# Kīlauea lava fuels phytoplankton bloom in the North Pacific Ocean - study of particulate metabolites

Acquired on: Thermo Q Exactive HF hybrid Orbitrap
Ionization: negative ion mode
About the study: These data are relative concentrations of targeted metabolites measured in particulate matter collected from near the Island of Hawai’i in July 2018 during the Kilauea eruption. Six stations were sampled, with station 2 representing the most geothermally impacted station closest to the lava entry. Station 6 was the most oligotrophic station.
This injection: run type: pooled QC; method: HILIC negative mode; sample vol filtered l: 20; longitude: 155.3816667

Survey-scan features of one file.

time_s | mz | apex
655 | 199.8047 | 1.2e7
655 | 128.8912 | 1.2e6
657 | 243.0988 | 6.6e5
658 | 123.9011 | 8.1e5
659 | 155.0585 | 5.0e5
660 | 197.8077 | 8.2e5
660 | 195.8105 | 5.9e5
660 | 60.9829 | 4.4e5
660 | 199.8047 | 4.4e5
667 | 124.0064 | 5.0e6
668 | 60.9830 | 4.5e5
670 | 197.8076 | 7.1e7
671 | 128.0316 | 1.5e6
671 | 71.0126 | 3.9e5
673 | 255.2333 | 1.1e6
673 | 106.0400 | 9.8e5
673 | 115.0027 | 8.1e5
673 | 283.2647 | 7.5e5
673 | 107.0352 | 3.9e5
675 | 166.0537 | 6.9e5
678 | 61.0007 | 5.2e5
680 | 78.9177 | 1.4e6
680 | 106.0400 | 6.9e5
682 | 60.9831 | 5.6e5
685 | 76.9689 | 8.5e5
685 | 348.8700 | 6.6e5
687 | 94.9795 | 4.4e6
688 | 61.9871 | 2.0e6
689 | 60.9832 | 5.2e5
690 | 106.0400 | 6.7e5
691 | 145.0610 | 7.0e5
691 | 172.9574 | 5.1e5
694 | 267.0726 | 2.0e7
695 | 61.1146 | 3.7e5
696 | 96.9687 | 1.1e6
696 | 621.2299 | 4.2e5
697 | 61.9871 | 2.0e6
697 | 121.0285 | 5.1e5
697 | 61.0170 | 3.9e5
698 | 353.1498 | 4.8e6
